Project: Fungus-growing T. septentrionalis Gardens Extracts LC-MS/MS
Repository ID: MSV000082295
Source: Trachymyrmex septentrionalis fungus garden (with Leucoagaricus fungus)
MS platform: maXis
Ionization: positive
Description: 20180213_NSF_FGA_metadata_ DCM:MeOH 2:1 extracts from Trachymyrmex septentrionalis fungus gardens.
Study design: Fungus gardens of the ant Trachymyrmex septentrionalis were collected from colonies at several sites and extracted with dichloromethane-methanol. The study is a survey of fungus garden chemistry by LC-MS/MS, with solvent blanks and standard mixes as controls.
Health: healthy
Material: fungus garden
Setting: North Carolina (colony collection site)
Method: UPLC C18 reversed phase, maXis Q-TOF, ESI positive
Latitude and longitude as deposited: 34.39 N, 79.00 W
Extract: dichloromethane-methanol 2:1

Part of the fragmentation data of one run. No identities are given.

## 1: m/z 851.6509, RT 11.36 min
105.069 [1]; 139.116 [1]; 173.085 [1]; 175.144 [1]; 225.165 [1]; 264.109 [1]; 269.006 [1]; 310.287 [1]; 323.048 [1]; 377.084 [1]; 453.367 [1]; 458.279 [1]; 474.300 [1]; 539.787 [1]; 547.463 [1]; 624.403 [1]; 651.422 [1]; 653.488 [1]; 685.144 [1]; 700.433 [1]; 713.467 [2]; 714.468 [1]; 721.462 [1]; 783.549 [1]; 785.482 [1]; 839.608 [1]; 848.627 [2]; 851.643 [100]

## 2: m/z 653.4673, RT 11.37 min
180.989 [8]; 205.014 [4]; 216.053 [6]; 239.109 [4]; 287.200 [5]; 288.199 [5]; 313.206 [42]; 314.211 [6]; 315.224 [57]; 316.218 [8]; 327.020 [5]; 331.034 [5]; 342.239 [4]; 361.198 [3]; 362.231 [9]; 363.220 [4]; 383.223 [9]; 383.293 [4]; 383.359 [5]; 384.234 [7]; 385.217 [6]; 451.033 [4]; 527.364 [4]; 583.251 [5]; 622.018 [5]; 635.009 [5]; 651.452 [5]; 653.470 [100]

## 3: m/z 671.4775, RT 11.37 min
177.154 [5]; 191.174 [5]; 259.112 [8]; 347.232 [6]; 349.259 [9]; 388.246 [6]; 479.366 [5]; 480.442 [6]; 501.295 [18]; 502.183 [6]; 502.244 [6]; 502.410 [5]; 503.280 [7]; 552.997 [6]; 561.427 [6]; 563.496 [5]; 581.256 [5]; 603.487 [100]; 604.492 [37]; 604.552 [5]; 605.421 [5]; 605.493 [39]; 617.900 [7]; 625.433 [8]; 626.325 [4]; 669.238 [6]; 669.326 [6]; 669.367 [4]

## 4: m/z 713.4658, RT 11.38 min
132.986 [5]; 163.115 [4]; 177.129 [4]; 219.179 [6]; 220.181 [5]; 261.070 [4]; 277.196 [3]; 301.156 [7]; 316.236 [3]; 357.968 [3]; 375.389 [3]; 380.984 [5]; 383.312 [3]; 429.282 [2]; 483.347 [4]; 531.200 [4]; 542.399 [2]; 562.480 [4]; 603.491 [3]; 613.308 [4]; 628.370 [3]; 644.546 [3]; 655.452 [4]; 661.462 [5]; 710.325 [4]; 711.439 [9]; 711.622 [3]; 713.465 [100]

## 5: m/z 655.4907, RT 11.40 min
148.981 [4]; 158.985 [7]; 205.123 [5]; 233.119 [4]; 248.043 [5]; 248.181 [5]; 288.218 [5]; 294.068 [4]; 313.214 [14]; 315.228 [100]; 316.232 [17]; 355.995 [6]; 358.266 [6]; 363.239 [6]; 385.233 [17]; 386.300 [4]; 653.472 [24]; 653.570 [4]; 655.489 [69]

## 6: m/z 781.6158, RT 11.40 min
101.071 [7]; 132.983 [7]; 149.017 [7]; 175.036 [6]; 213.078 [6]; 265.150 [5]; 335.173 [5]; 340.166 [4]; 413.171 [5]; 485.160 [6]; 497.206 [5]; 499.207 [6]; 545.816 [4]; 593.004 [5]; 603.494 [9]; 607.052 [6]; 613.375 [5]; 677.502 [8]; 701.006 [6]; 713.468 [10]; 714.465 [9]; 714.509 [5]; 737.443 [4]; 740.488 [8]; 777.601 [5]; 779.585 [17]; 779.653 [4]; 781.621 [100]

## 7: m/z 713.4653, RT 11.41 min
130.992 [5]; 158.958 [3]; 160.080 [5]; 163.007 [4]; 219.166 [6]; 225.082 [4]; 245.088 [4]; 280.192 [3]; 291.067 [4]; 301.154 [8]; 315.217 [12]; 380.151 [3]; 385.238 [6]; 438.354 [4]; 496.280 [4]; 508.207 [3]; 523.264 [3]; 565.592 [4]; 615.531 [3]; 629.364 [7]; 635.065 [4]; 643.529 [5]; 665.583 [5]; 691.458 [3]; 709.490 [4]; 711.454 [10]; 711.730 [4]; 713.473 [100]

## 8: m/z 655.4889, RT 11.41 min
116.970 [6]; 261.137 [7]; 287.204 [7]; 315.154 [6]; 315.190 [6]; 315.227 [100]; 316.237 [6]; 321.251 [6]; 335.228 [5]; 335.257 [8]; 350.187 [6]; 355.253 [7]; 357.174 [6]; 363.235 [6]; 363.267 [5]; 383.216 [7]; 385.234 [17]; 386.210 [5]; 395.236 [7]; 402.012 [7]; 404.247 [6]; 534.405 [8]; 590.472 [6]; 606.133 [5]; 652.006 [6]; 653.440 [14]; 653.467 [16]; 655.488 [89]

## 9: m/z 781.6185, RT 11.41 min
163.026 [4]; 192.155 [4]; 236.957 [5]; 253.061 [7]; 319.146 [5]; 451.316 [2]; 499.277 [5]; 529.008 [3]; 589.503 [3]; 606.513 [4]; 617.526 [3]; 625.165 [3]; 639.201 [2]; 639.376 [3]; 676.448 [4]; 699.343 [4]; 713.373 [2]; 713.480 [7]; 713.547 [3]; 714.576 [3]; 715.473 [2]; 725.699 [3]; 734.881 [4]; 746.608 [4]; 763.511 [3]; 779.579 [4]; 779.682 [7]; 781.616 [100]

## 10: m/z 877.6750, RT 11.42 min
137.051 [1]; 184.984 [1]; 226.952 [2]; 228.951 [1]; 243.938 [1]; 246.137 [1]; 309.286 [1]; 310.279 [1]; 311.269 [1]; 334.911 [1]; 371.164 [1]; 401.003 [1]; 402.940 [1]; 595.363 [1]; 603.512 [1]; 650.146 [1]; 683.930 [1]; 699.454 [1]; 791.369 [1]; 794.994 [1]; 807.021 [1]; 848.949 [1]; 873.556 [1]; 873.612 [2]; 874.603 [4]; 875.582 [2]; 875.670 [1]; 877.666 [100]

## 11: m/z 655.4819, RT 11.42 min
142.943 [9]; 195.021 [6]; 205.814 [7]; 282.270 [5]; 313.217 [10]; 315.150 [5]; 315.229 [74]; 316.229 [17]; 335.262 [8]; 361.241 [5]; 363.081 [6]; 363.253 [12]; 384.212 [7]; 385.233 [18]; 392.916 [6]; 393.210 [7]; 400.311 [6]; 448.956 [8]; 498.870 [6]; 519.115 [6]; 547.407 [6]; 549.496 [6]; 588.564 [6]; 588.967 [5]; 589.427 [5]; 612.986 [6]; 653.442 [13]; 655.485 [100]

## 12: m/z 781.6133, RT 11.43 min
106.964 [4]; 132.101 [6]; 149.097 [9]; 163.004 [8]; 198.999 [11]; 251.090 [9]; 255.055 [8]; 332.998 [3]; 351.988 [5]; 379.354 [8]; 400.185 [11]; 421.172 [6]; 427.146 [4]; 432.324 [8]; 476.327 [9]; 526.090 [6]; 551.489 [6]; 578.995 [5]; 605.524 [11]; 620.470 [9]; 713.405 [6]; 713.447 [16]; 714.474 [15]; 715.086 [10]; 716.635 [4]; 745.874 [9]; 779.535 [9]; 781.618 [100]

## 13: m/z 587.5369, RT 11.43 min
115.962 [100]; 116.062 [95]; 121.100 [93]; 165.083 [70]; 227.953 [88]; 297.157 [72]; 404.226 [73]; 423.121 [65]; 448.985 [96]; 541.984 [46]; 545.460 [41]; 569.483 [78]; 584.602 [47]; 585.438 [42]; 585.497 [83]; 585.539 [50]

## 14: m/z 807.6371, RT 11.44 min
121.079 [8]; 158.943 [6]; 184.074 [4]; 189.040 [4]; 197.114 [7]; 207.119 [6]; 279.152 [6]; 285.269 [5]; 305.107 [5]; 467.056 [3]; 482.977 [2]; 483.337 [7]; 499.011 [3]; 534.320 [4]; 603.477 [5]; 604.423 [2]; 624.858 [7]; 653.515 [6]; 661.358 [3]; 737.524 [4]; 740.007 [5]; 804.312 [6]; 805.586 [5]; 807.636 [100]

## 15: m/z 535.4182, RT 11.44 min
115.969 [20]; 125.964 [100]; 131.088 [48]; 167.996 [48]; 191.105 [37]; 197.113 [27]; 198.883 [33]; 221.033 [45]; 259.068 [52]; 264.272 [36]; 271.172 [23]; 277.065 [23]; 311.184 [31]; 329.235 [44]; 336.805 [33]; 339.096 [51]; 348.983 [32]; 363.769 [27]; 390.305 [31]; 391.272 [34]; 471.922 [42]; 487.330 [30]; 532.482 [28]; 533.348 [60]; 533.479 [40]

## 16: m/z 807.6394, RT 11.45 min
184.949 [73]; 191.054 [40]; 222.968 [29]; 229.006 [67]; 239.091 [75]; 291.961 [53]; 303.035 [59]; 318.086 [71]; 397.310 [50]; 436.962 [56]; 480.146 [49]; 584.830 [46]; 589.427 [50]; 604.505 [42]; 643.471 [36]; 644.385 [57]; 645.051 [62]; 736.506 [50]; 737.553 [42]; 763.849 [100]; 772.529 [69]; 804.382 [36]; 805.504 [56]; 806.015 [45]

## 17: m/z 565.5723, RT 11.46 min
151.080 [6]; 167.990 [8]; 255.051 [5]; 270.323 [8]; 281.302 [8]; 282.279 [100]; 283.280 [11]; 285.196 [5]; 294.278 [5]; 295.349 [6]; 299.307 [27]; 309.331 [18]; 310.308 [67]; 311.310 [24]; 313.168 [6]; 313.301 [4]; 327.341 [26]; 330.837 [6]; 362.341 [6]; 363.343 [6]; 477.196 [6]; 478.205 [4]; 525.307 [5]; 562.425 [6]

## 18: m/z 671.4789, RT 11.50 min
164.022 [10]; 175.009 [8]; 185.970 [6]; 231.052 [6]; 233.093 [6]; 247.092 [7]; 257.251 [8]; 347.245 [14]; 376.270 [8]; 402.991 [9]; 456.942 [6]; 485.168 [9]; 502.294 [9]; 561.407 [7]; 585.994 [11]; 588.582 [9]; 603.488 [100]; 604.486 [25]; 604.524 [14]; 605.522 [19]; 606.493 [14]; 606.538 [8]; 624.024 [6]; 631.426 [6]; 632.518 [8]; 669.354 [7]; 669.425 [7]; 671.482 [10]

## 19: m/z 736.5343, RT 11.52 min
140.972 [9]; 184.886 [7]; 231.073 [9]; 231.913 [9]; 327.089 [8]; 331.135 [11]; 368.344 [8]; 453.214 [11]; 454.190 [16]; 454.231 [40]; 499.310 [8]; 546.859 [12]; 551.305 [19]; 565.343 [23]; 566.362 [21]; 579.345 [17]; 579.392 [8]; 587.541 [18]; 593.344 [10]; 628.489 [7]; 689.586 [7]; 691.482 [100]; 692.445 [10]; 692.508 [26]; 693.507 [19]; 733.543 [8]; 733.598 [13]; 734.548 [8]

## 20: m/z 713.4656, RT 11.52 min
119.082 [3]; 121.091 [2]; 123.101 [2]; 135.131 [2]; 157.109 [2]; 157.957 [2]; 158.953 [2]; 163.039 [3]; 187.073 [2]; 239.104 [3]; 253.869 [2]; 255.202 [2]; 296.095 [2]; 317.204 [2]; 318.161 [2]; 359.205 [2]; 473.422 [2]; 505.321 [2]; 506.308 [2]; 534.211 [2]; 536.040 [2]; 630.480 [2]; 642.438 [2]; 651.326 [2]; 682.722 [2]; 709.438 [2]; 711.403 [2]; 713.472 [100]

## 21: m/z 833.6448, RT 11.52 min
107.084 [33]; 143.108 [34]; 171.038 [55]; 201.043 [43]; 201.063 [38]; 207.108 [45]; 215.179 [42]; 219.046 [57]; 240.966 [35]; 244.087 [36]; 257.085 [31]; 269.025 [37]; 310.275 [39]; 433.228 [46]; 447.519 [41]; 476.188 [35]; 495.284 [33]; 597.556 [50]; 603.295 [43]; 690.330 [35]; 708.997 [32]; 745.284 [31]; 787.645 [50]; 792.221 [38]; 830.080 [36]; 830.600 [37]; 831.571 [100]; 831.662 [45]

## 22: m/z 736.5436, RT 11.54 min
167.986 [9]; 217.093 [9]; 239.084 [11]; 306.876 [8]; 327.075 [15]; 328.062 [8]; 352.222 [10]; 419.021 [8]; 439.200 [12]; 453.194 [12]; 454.212 [14]; 468.262 [9]; 563.308 [10]; 565.347 [20]; 566.348 [28]; 579.386 [8]; 580.382 [12]; 581.370 [9]; 587.557 [8]; 594.421 [8]; 671.551 [8]; 691.406 [9]; 691.480 [100]; 692.476 [55]; 692.552 [10]; 693.489 [9]; 734.554 [9]; 734.616 [8]

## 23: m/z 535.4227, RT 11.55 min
111.116 [12]; 131.091 [15]; 233.137 [13]; 251.142 [12]; 267.127 [18]; 274.800 [9]; 282.294 [23]; 312.333 [8]; 318.793 [14]; 337.198 [10]; 363.012 [19]; 363.789 [5]; 365.002 [12]; 368.001 [11]; 371.326 [10]; 399.269 [9]; 450.982 [9]; 454.415 [6]; 469.178 [6]; 535.430 [100]

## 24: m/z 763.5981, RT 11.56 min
219.172 [10]; 358.183 [7]; 362.062 [10]; 430.860 [12]; 442.047 [11]; 454.249 [6]; 462.964 [6]; 517.021 [8]; 533.013 [6]; 638.958 [6]; 650.474 [6]; 660.403 [8]; 671.492 [7]; 687.493 [6]; 690.992 [7]; 696.937 [6]; 697.000 [8]; 711.971 [5]; 715.156 [11]; 721.020 [6]; 725.495 [10]; 726.404 [6]; 744.816 [10]; 760.519 [12]; 761.418 [7]; 761.533 [24]; 761.625 [9]; 763.602 [100]

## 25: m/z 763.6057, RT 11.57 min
159.976 [7]; 181.945 [4]; 219.169 [4]; 245.132 [6]; 284.971 [6]; 297.187 [5]; 328.176 [4]; 356.092 [5]; 385.235 [5]; 405.135 [4]; 421.886 [4]; 499.283 [6]; 506.355 [4]; 530.408 [5]; 551.327 [5]; 605.512 [5]; 614.239 [5]; 631.972 [4]; 717.556 [5]; 726.462 [4]; 727.435 [4]; 759.575 [7]; 760.076 [7]; 760.528 [4]; 761.150 [5]; 761.540 [6]; 761.645 [7]; 763.611 [100]

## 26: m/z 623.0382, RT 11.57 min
126.131 [17]; 170.967 [12]; 210.083 [13]; 248.907 [14]; 248.975 [14]; 288.143 [12]; 289.940 [22]; 290.920 [18]; 291.946 [12]; 329.977 [15]; 341.351 [12]; 352.955 [21]; 353.972 [13]; 389.989 [12]; 393.966 [26]; 415.953 [14]; 455.947 [16]; 455.980 [26]; 475.996 [17]; 477.991 [27]; 478.984 [12]; 524.363 [15]; 539.931 [17]; 540.011 [100]; 558.003 [30]; 579.398 [17]; 621.413 [15]; 623.034 [64]

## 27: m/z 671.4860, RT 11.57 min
109.096 [14]; 129.991 [13]; 133.093 [17]; 146.096 [14]; 162.997 [12]; 163.033 [13]; 175.015 [59]; 175.994 [19]; 218.946 [13]; 287.143 [25]; 288.951 [14]; 301.200 [12]; 304.201 [13]; 343.181 [19]; 391.996 [15]; 419.150 [12]; 449.305 [12]; 483.349 [18]; 501.312 [26]; 505.396 [12]; 561.292 [13]; 588.540 [14]; 603.498 [100]; 603.972 [12]; 604.485 [59]; 605.496 [57]; 606.521 [12]; 669.433 [13]

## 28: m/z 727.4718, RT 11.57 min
107.963 [53]; 148.990 [43]; 177.054 [21]; 301.144 [24]; 305.192 [26]; 343.784 [19]; 355.105 [26]; 360.315 [28]; 453.056 [26]; 498.998 [20]; 510.336 [19]; 543.005 [20]; 562.334 [23]; 587.550 [41]; 589.479 [24]; 595.117 [24]; 603.509 [30]; 657.448 [24]; 678.972 [24]; 685.406 [21]; 685.464 [19]; 685.505 [26]; 723.692 [24]; 724.633 [22]; 724.848 [51]; 725.178 [28]; 725.494 [100]; 725.845 [79]

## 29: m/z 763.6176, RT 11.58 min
101.063 [72]; 115.965 [66]; 129.987 [62]; 150.080 [69]; 151.076 [53]; 176.015 [69]; 253.196 [68]; 261.196 [82]; 279.107 [57]; 284.257 [76]; 309.269 [65]; 311.262 [100]; 315.235 [86]; 355.263 [57]; 359.148 [60]; 411.130 [63]; 453.236 [72]; 466.303 [64]; 483.335 [77]; 537.276 [80]; 596.268 [59]; 615.471 [69]; 691.643 [61]; 693.446 [60]; 723.465 [70]; 725.478 [70]; 727.426 [50]; 760.504 [78]

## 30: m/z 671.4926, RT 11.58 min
131.084 [7]; 164.077 [11]; 167.981 [11]; 175.013 [15]; 229.017 [10]; 287.150 [18]; 288.155 [11]; 312.317 [9]; 313.289 [8]; 383.006 [9]; 400.169 [9]; 409.272 [9]; 414.298 [8]; 418.996 [8]; 432.326 [7]; 487.385 [11]; 501.313 [7]; 503.310 [8]; 587.545 [10]; 603.152 [7]; 603.441 [21]; 603.498 [100]; 604.498 [33]; 605.506 [39]; 613.520 [8]; 669.415 [12]; 669.714 [9]; 669.953 [9]
